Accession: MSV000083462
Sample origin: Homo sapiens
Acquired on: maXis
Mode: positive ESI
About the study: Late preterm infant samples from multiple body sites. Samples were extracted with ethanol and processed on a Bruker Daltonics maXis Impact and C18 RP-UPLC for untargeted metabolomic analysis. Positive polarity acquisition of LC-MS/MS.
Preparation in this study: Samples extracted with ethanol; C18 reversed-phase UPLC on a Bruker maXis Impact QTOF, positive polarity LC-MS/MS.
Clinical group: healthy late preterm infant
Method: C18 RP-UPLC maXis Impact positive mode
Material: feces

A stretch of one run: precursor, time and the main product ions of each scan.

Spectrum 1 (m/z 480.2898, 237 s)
strong (>30%): 480.2931 208.0662 126.0231
medium (5-30%): 462.2751 337.2539 253.1986 243.1746 241.1987 225.1649 215.1432 213.1670 209.1347 199.1506 185.1340 173.1331 171.1190 165.0954 161.1322 159.1192 147.1169 145.1031 107.0864

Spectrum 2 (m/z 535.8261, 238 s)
strong (>30%): 438.2803 133.0879 124.0827 89.0614
medium (5-30%): 533.2884 518.2733 459.2865 441.2742 337.1086 177.1142 157.1028 155.1018 153.0934 148.0060 147.1193 146.0965 134.0916 119.0890 109.1028 102.0693 80.0568 73.0312

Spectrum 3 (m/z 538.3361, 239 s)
strong (>30%): 177.1148 133.0884 89.0617
medium (5-30%): 536.2972 459.2811 441.2703 438.2848 337.1070 181.0513 163.1148 159.1174 155.1031 148.0059 147.0481 146.0954 145.1030 124.0826 121.1019 107.0859 102.0687 87.0452 73.0298

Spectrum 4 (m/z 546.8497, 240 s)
strong (>30%): 337.1079 177.1142 133.0874 89.0620
medium (5-30%): 545.2997 459.1447 338.1091 335.2403 253.1978 233.0800 221.1420 181.0496 173.1364 166.0954 159.1176 155.1021 146.0967 144.0795 124.0827 102.0702 87.0444 73.0307

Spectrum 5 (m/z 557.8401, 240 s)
strong (>30%): 463.3130 177.1136 133.0879 89.0619
medium (5-30%): 462.2753 337.2578 269.1940 253.2006 251.1835 221.1409 175.1137 166.0907 159.1194 155.1049 151.0410 144.0797 134.0907 126.0233 124.0839 107.0873 102.0693 87.0457

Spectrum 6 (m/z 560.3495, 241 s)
strong (>30%): 133.0879 124.0820 102.0690 89.0615
medium (5-30%): 463.3096 462.2752 445.3001 287.2040 208.0656 177.1150 173.1341 159.1176 155.1023 146.0972 137.0970 134.0886 126.0235 119.0874 117.0926 87.0474 80.0572 73.0305

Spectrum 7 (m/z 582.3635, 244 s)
strong (>30%): 177.1150 133.0877 89.0618
medium (5-30%): 580.2903 579.3657 579.3277 558.0253 481.2868 465.2887 464.2900 339.2716 229.1618 175.1492 159.1185 155.1037 146.0955 145.1037 126.0240 124.0815 121.1048 115.0785 102.0689

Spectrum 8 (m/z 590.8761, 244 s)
strong (>30%): 177.1147 133.0874 89.0619
medium (5-30%): 589.3202 588.2712 570.2441 503.1630 221.1423 179.1092 175.1031 159.1188 155.1009 146.0957 144.0789 134.0922 126.0256 125.0959 124.0830 119.0884 102.0691 80.0569 73.0297

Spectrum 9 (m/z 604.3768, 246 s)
strong (>30%): 133.0879 89.0617
medium (5-30%): 285.2632 221.1435 204.0902 186.0781 177.1143 168.0662 155.1009 146.0966 144.0680 138.0574 126.0567 124.0824 111.0731 102.0701 90.0662 87.0459 80.0569 73.0306
weak (<5%): 148.0054 103.0422

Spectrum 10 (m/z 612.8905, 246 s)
strong (>30%): 177.1154 133.0882 89.0615
medium (5-30%): 611.3399 381.3182 255.2143 221.1407 188.1059 178.1190 175.1006 166.0915 155.1030 146.0963 144.0793 134.0912 131.0726 124.0829 102.0694 87.0457
weak (<5%): 478.2711 335.2433 80.0561

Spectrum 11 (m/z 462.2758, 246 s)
strong (>30%): 283.1727 126.0239
medium (5-30%): 462.2748 337.2552 315.1474 281.1588 251.1444 215.1822 213.1655 208.0677 199.1512 189.0927 187.0781 173.1356 163.0795 161.1362 159.1197 145.1037 135.1171 121.1037 119.0876 107.0882

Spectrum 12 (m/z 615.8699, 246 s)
strong (>30%): 177.1148 133.0877 89.0617
medium (5-30%): 614.3541 558.0269 540.0173 536.2462 521.3815 477.9915 253.1964 221.1394 181.0541 178.1173 157.1029 155.1033 147.1189 144.0789 134.0916 124.0830 102.0697 87.0455 80.0581

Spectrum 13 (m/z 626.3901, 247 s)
strong (>30%): 623.0418
medium (5-30%): 624.0436 541.0166 133.0882 89.0615
weak (<5%): 622.0369 559.0270 542.0169 540.0164 478.9996 477.9984 445.3012 204.0898 177.1154 155.1032 124.0828 102.0693

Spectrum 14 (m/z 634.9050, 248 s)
strong (>30%): 177.1153 133.0883 89.0618
medium (5-30%): 633.3517 221.1415 199.1289 166.0920 155.1018 144.0780 124.0831 102.0696 87.0465 80.0555
weak (<5%): 619.3510 521.3816 265.1716 255.1175 178.1190 175.1007 146.0969 134.0906 131.0722

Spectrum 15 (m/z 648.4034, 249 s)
strong (>30%): 337.1106 177.1144 133.0882 89.0621
medium (5-30%): 338.1143 155.1013 149.0625 146.0978 131.0717 124.0827 102.0699 87.0465 80.0573
weak (<5%): 645.3714 221.1436 175.0994 147.1192 144.0806 134.0922 117.0938 111.0758 73.0303

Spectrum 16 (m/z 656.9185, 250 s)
strong (>30%): 177.1148 133.0882 89.0619
medium (5-30%): 655.3624 265.1678 221.1427 199.1279 181.0524 166.0941 155.1025 146.0958 144.0797 134.0911 131.0742 124.0833 117.0931 102.0700 87.0465
weak (<5%): 204.0898 175.1003 168.1107 80.0560

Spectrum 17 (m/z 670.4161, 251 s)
strong (>30%): 177.1157 133.0880 102.0698 89.0613
medium (5-30%): 622.0368 221.1449 204.0903 156.0804 155.1031 146.0953 144.0776 134.0927 124.0833 117.0936 107.0726 103.0393 87.0462 80.0565 73.0298
weak (<5%): 667.3836 166.0920 142.0929

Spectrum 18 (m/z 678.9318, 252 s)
strong (>30%): 365.1419 337.1100 177.1149 133.0881 89.0617
medium (5-30%): 677.3780 366.1441 365.1985 338.1130 221.1415 199.1275 166.0921 155.1015 146.0958 144.0784 138.0606 131.0704 124.0809 102.0678 90.0648 87.0471 80.0554

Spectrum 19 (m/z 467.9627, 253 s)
strong (>30%): 177.1141 133.0874 89.0616
medium (5-30%): 465.2933 465.2501 465.2292 353.2527 345.1474 229.1613 173.1366 159.1200 157.1042 146.0956 144.0777 135.0820 125.0971 124.0835 123.0833 102.0690 87.0450 80.0574 73.0311

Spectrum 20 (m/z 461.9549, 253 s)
strong (>30%): 208.0650 201.1670 133.0882 126.0229 89.0618
medium (5-30%): 339.2721 215.1826 187.1520 185.1366 177.1158 173.1322 161.1346 159.1183 147.1183 145.1029 124.0825 121.1032 107.0869 102.0682 87.0449 80.0577 73.0299

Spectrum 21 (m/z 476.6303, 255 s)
strong (>30%): 177.1154 133.0878 124.0837 89.0620
medium (5-30%): 457.3083 411.3033 221.1402 185.1376 163.1118 159.1174 147.1181 145.0998 131.0747 126.0223 121.0661 113.0598 109.0662 107.0869 102.0692 87.0457 80.0563 73.0301

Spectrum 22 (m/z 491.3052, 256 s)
strong (>30%): 177.1139 133.0879 102.0695 89.0612 73.0304
medium (5-30%): 489.2923 489.2535 416.3541 414.3430 396.3368 221.1440 159.1203 149.0980 146.0954 145.1040 124.0839 121.1015 107.0861 103.0390 90.0644 87.0453 80.0567

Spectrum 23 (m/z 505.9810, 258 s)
strong (>30%): 133.0878 102.0695 89.0609
medium (5-30%): 410.3097 315.2371 297.2239 255.2117 241.1641 177.1152 159.1176 155.1020 147.1190 146.0964 144.0794 137.0632 135.1177 131.0853 124.0826 111.0745 87.0457 80.0566 73.0305

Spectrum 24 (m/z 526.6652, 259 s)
strong (>30%): 177.1137 133.0882 124.0826 89.0616
medium (5-30%): 351.1664 253.1996 221.1376 161.1357 159.1192 155.1031 147.1203 146.0963 145.1030 144.0789 134.0896 131.0713 119.0890 107.0874 102.0696 87.0455 80.0560 73.0306

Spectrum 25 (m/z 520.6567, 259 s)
strong (>30%): 177.1152 133.0874 124.0823 102.0696 89.0612
medium (5-30%): 287.1650 221.1424 169.0504 155.1006 146.0952 137.0648 131.0721 111.0732 107.0884 87.0455 80.0564 73.0305
weak (<5%): 159.1178 157.1067 134.0915 90.0625 58.0468

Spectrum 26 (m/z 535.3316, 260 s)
strong (>30%): 177.1132 133.0872 124.0824 102.0689 89.0610
medium (5-30%): 502.2624 491.1972 490.1930 489.1879 471.1747 337.2564 159.1159 155.1018 148.0051 146.0963 144.0779 134.0895 111.0754 87.0452 80.0562 73.0308 58.0444

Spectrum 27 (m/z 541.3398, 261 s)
strong (>30%): 177.1133 133.0873 89.0612
medium (5-30%): 525.2925 437.2438 221.1416 175.0986 166.0916 159.1159 155.1028 148.0054 147.1183 146.0957 144.0778 134.0912 131.0725 124.0831 117.0906 102.0686 87.0463 80.0558 73.0303

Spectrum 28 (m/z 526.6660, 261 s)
strong (>30%): 444.3874 426.3774
medium (5-30%): 524.3470 445.3924 393.2879 337.2544 255.2143 253.1978 209.1336 183.1111 177.1155 161.1331 157.1046 145.1034 135.1171 133.0882 107.0863 103.0398 102.0685 89.0605 87.0452 80.0553

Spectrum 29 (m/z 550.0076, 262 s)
strong (>30%): 177.1141 133.0876 124.0827 102.0693 89.0610
medium (5-30%): 505.1842 453.2946 452.2951 429.2374 411.2253 393.2137 337.1093 213.9697 190.9559 172.9449 155.1032 154.9342 146.0962 131.0712 87.0460 80.0561 73.0301

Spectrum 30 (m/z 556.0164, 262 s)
strong (>30%): 177.1149 133.0874 124.0824 102.0683 89.0613
medium (5-30%): 554.2447 221.1364 181.0518 173.1342 166.0911 159.1182 157.1018 155.1044 149.0969 146.0957 144.0786 135.1161 134.0919 121.1039 87.0449 80.0555 73.0308

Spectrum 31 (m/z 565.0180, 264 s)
strong (>30%): 177.1145 133.0868 124.0830 89.0612
medium (5-30%): 563.3738 563.2912 504.2724 486.2603 464.2868 373.2755 355.2666 171.1195 168.1079 155.1027 146.0959 135.1191 134.0921 126.0235 102.0696 87.0446 80.0563 73.0301

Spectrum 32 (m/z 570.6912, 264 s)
strong (>30%): 177.1144 133.0870 124.0818 102.0686 89.0612
medium (5-30%): 527.2068 505.1836 373.2782 355.2663 221.1399 213.9707 190.9540 172.9438 166.0930 159.1164 149.0961 147.1179 146.0951 135.1190 121.1029 80.0557 73.0300

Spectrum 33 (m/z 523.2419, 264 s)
strong (>30%): 523.2410 426.2766 425.2728
medium (5-30%): 444.2869 443.2828 427.2794
weak (<5%): 170.0581 169.0512 127.0400

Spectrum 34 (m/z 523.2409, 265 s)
strong (>30%): 523.2416 426.2751 425.2728
medium (5-30%): 444.2872 443.2842 427.2770 169.0517
weak (<5%): 127.0402

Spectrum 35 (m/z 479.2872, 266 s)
strong (>30%): 400.3610 382.3499 380.3346
medium (5-30%): 479.2861 401.3636 398.3467 383.3532 381.3332 351.1652 283.2445 255.2114 253.1974 199.1479 163.0773 159.1178 157.1028 147.1181 145.1007 133.1019 121.1011 109.1029 95.0865

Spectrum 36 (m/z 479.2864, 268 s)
strong (>30%): 400.3601 382.3484
medium (5-30%): 479.2864 401.3667 384.3552 383.3527 381.3181 253.1912 199.1509 173.1333 163.1161 163.0770 159.1188 157.1012 153.0941 149.0966 147.1158 145.1039 133.1025 125.0986 105.0709 95.0856

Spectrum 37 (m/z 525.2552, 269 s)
strong (>30%): 523.2439 443.2800 426.2765 425.2716 255.2127 159.1189 145.1017
medium (5-30%): 444.2838 351.1656 256.2180 253.1978 213.1630 199.1492 185.1329 173.1327 161.1340 157.1031 149.1340 147.1179 135.1182 133.1020 107.0876

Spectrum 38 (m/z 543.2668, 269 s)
strong (>30%): 255.2125
medium (5-30%): 409.2748 391.2667 353.1797 256.2148 253.1954 199.1491 161.1350 159.1177 157.1021 147.1183 145.1025 135.1176 133.1021
weak (<5%): 351.1659 283.2090 173.1350 149.1338 146.1057 121.1028 107.0867 105.0712

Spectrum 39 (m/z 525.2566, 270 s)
strong (>30%): 523.2397 425.2722 255.2125
medium (5-30%): 444.2841 443.2840 427.2770 426.2738 351.1644 256.2155 253.1965 199.1476 185.1317 171.1173 161.1338 159.1181 149.1326 147.1181 145.1024 135.1180 133.1021 109.1036 107.0865

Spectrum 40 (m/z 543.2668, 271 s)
strong (>30%): 255.2124
medium (5-30%): 447.3174 256.2161 253.1983 227.1824 213.1646 199.1494 173.1339 161.1339 159.1184 157.1016 149.1342 147.1180 145.1023 133.1026
weak (<5%): 391.2624 265.1933 135.1185 131.0865 119.0876 107.0869 105.0719

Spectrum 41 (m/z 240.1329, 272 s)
strong (>30%): 105.0347
medium (5-30%): 163.0768 106.0382 95.0501
weak (<5%): 164.0802 77.0402

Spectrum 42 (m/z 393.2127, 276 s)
strong (>30%): 391.2119 271.2086 253.1971 199.1498 197.1330 171.1175 159.1179 157.1030 147.1186 145.1011 133.1025 107.0856
medium (5-30%): 254.1997 211.1492 183.1198 161.1333 143.0867 131.0873 121.1028 119.0878 109.1024 93.0705

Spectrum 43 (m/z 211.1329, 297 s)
strong (>30%): 149.0598 105.0346
medium (5-30%): 195.0788 194.0747 129.0710 106.0386 95.0496 91.0565 81.0702

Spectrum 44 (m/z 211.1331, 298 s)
strong (>30%): 149.0606 105.0340
medium (5-30%): 194.0704 119.0867 105.0686 95.0851 95.0504 91.0571 81.0707 77.0417
weak (<5%): 150.0593 147.1163 106.0334

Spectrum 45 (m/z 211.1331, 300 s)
strong (>30%): 149.0598 105.0346
medium (5-30%): 133.1007 105.0730 95.0493 93.0698 83.0490
weak (<5%): 150.0642 129.0711 106.0359

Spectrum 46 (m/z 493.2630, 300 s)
strong (>30%): 396.2961 395.2940 253.1964 227.1802 211.1487 157.1019 133.1014
medium (5-30%): 239.1792 225.1641 199.1476 197.1329 185.1345 183.1176 173.1341 171.1174 161.1327 159.1163 147.1166 145.1002 121.1008 107.0849 105.0693

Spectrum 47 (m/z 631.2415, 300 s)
strong (>30%): 345.1445
medium (5-30%): 585.2397 568.2342 567.2296 487.2732 413.3075 395.2923 346.1480 269.0934 241.0991 227.0811 204.0868
weak (<5%): 586.2438 488.2760 469.2664 453.2693 451.2553 399.3273 287.1033 267.1133 255.1120 138.0566

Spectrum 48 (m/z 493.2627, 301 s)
strong (>30%): 396.2968 395.2951 211.1481 159.1178 157.1020 145.1013 133.1010
medium (5-30%): 253.1953 239.1815 227.1790 201.1647 199.1477 197.1333 185.1324 183.1174 173.1333 171.1160 161.1331 147.1176 131.0856 107.0855 95.0859

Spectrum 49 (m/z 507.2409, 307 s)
strong (>30%): 507.2453 410.2794 409.2738
medium (5-30%): 505.2795 428.2927 427.2861 227.1261 159.1165 149.0592 149.0248
weak (<5%): 504.3219 411.2811 173.1299 157.1012 155.1065 153.0909 145.1034 135.1153 133.1019 125.0963 107.0880 95.0526

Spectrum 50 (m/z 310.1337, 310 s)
strong (>30%): 310.1304 275.2029 183.1138 165.0931 149.0553 147.1166 137.0952 133.0990 131.0846 119.0864 109.1027 107.0863 105.0699 91.0547 81.0711
medium (5-30%): 195.1851 135.1087 135.0807 125.0938 123.0798 109.0692 93.0707

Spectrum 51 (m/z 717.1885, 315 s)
strong (>30%): 717.1869 644.1564
medium (5-30%): 661.1680 659.1660 658.1757 657.1670 648.1531 647.1603 646.1583 645.1694 370.2023
weak (<5%): 715.3986 704.1628 702.1599 639.1658 585.1476 573.2694 409.1555 407.2422 213.9660 159.1150 154.9337

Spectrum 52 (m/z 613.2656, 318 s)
strong (>30%): 287.1379 271.1060 269.1279 148.0753
medium (5-30%): 611.3256 610.2547 365.3175 313.1155 301.1549 288.1437 283.1414 272.1103 270.1299 227.1190 149.0785
weak (<5%): 550.2343 409.1616 302.1569 285.1220 284.1479 253.1008 241.1304

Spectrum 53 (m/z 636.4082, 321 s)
strong (>30%): 204.0861 138.0543 126.0547
medium (5-30%): 397.3081 205.0885 186.0751 168.0654 144.0649
weak (<5%): 613.3067 398.3101 227.1257 222.0970 187.0795 169.0675 159.1161 139.0587 127.0574 84.0448

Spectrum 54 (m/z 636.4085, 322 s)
strong (>30%): 204.0855 126.0551
medium (5-30%): 399.3224 205.0879 186.0748 168.0644 144.0646 138.0547 127.0579
weak (<5%): 397.3073 395.2934 227.1253 222.0957 187.0782 139.0577 84.0443

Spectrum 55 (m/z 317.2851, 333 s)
strong (>30%): 149.0585 105.0335
medium (5-30%): 280.2595 150.0620
weak (<5%): 281.2658 278.2457 260.2369 250.2515 239.1175 189.1133 125.0949 106.0373 95.0850

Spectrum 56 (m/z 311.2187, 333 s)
strong (>30%): 149.0587 105.0335
medium (5-30%): 291.1950 264.1966 181.1230 175.1105 165.1272 163.1117 161.1307 147.1144 145.1004 135.0783 133.0994 123.0797 119.0848 111.0432 107.0842 105.0703 95.0849 93.0690 81.0679 79.0548

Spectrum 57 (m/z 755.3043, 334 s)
strong (>30%): 755.3033 695.2845
medium (5-30%): 696.2853 636.2669 635.2590 575.2399 515.2204 455.1977 313.1787 253.1568
weak (<5%): 753.4096 697.2942 576.2447 516.2265 395.1822 331.1875 271.1740 254.1611 235.1461 195.1179 169.1000 109.0987

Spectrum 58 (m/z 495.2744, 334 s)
strong (>30%): 493.2773 351.1602 253.1919 159.1153 133.0991
medium (5-30%): 493.2334 397.3074 379.3002 277.0698 211.1365 199.1466 173.1323 165.0878 163.0728 153.0918 147.1145 145.1007 143.0805 125.0962 121.1018 109.0997 93.0706

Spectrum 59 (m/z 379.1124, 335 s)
strong (>30%): 379.1120
medium (5-30%): 377.2278 377.1858 218.0348 193.1223 173.0929 158.0096 151.1118 149.0595 145.0975 135.1123 121.1013 109.0980 109.0657

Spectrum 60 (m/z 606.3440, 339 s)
strong (>30%): 415.2268 401.2142 383.2022 365.1310 227.1260 213.1104 189.1105 125.0958
medium (5-30%): 606.3433 603.3547 571.3096 553.2980 535.2870 423.1896 397.2210 337.1017 228.1292 171.1005 157.0851 153.0904 147.1160 97.1016

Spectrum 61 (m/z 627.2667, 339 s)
strong (>30%): 624.3038 624.0286
medium (5-30%): 627.2601 625.3138 625.0317 623.3012 623.0238 542.0090 476.1712 457.1704 439.1632 436.1960 435.1919 227.1269 213.1096 204.0864 189.1099
weak (<5%): 560.0112 453.1732 438.2114 337.0952 209.0777

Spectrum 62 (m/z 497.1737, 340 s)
strong (>30%): 497.1742 381.0910 233.0761
medium (5-30%): 382.0941
weak (<5%): 495.2884 415.3203 383.0967 305.0944 277.0662 253.1951 234.0807 161.1319 157.0838 150.0614 149.0579 147.1162 133.0911 131.0836 95.0844

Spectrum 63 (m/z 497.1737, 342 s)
strong (>30%): 497.1739
medium (5-30%): 382.0950 381.0915 277.0662 233.0761 129.0515
weak (<5%): 495.2762 383.0984 375.1391 278.0663 234.0795 163.1093 163.0708 157.0826 153.0892 149.0577 133.0872 123.1165 121.1018 109.1004 107.0843 95.0852
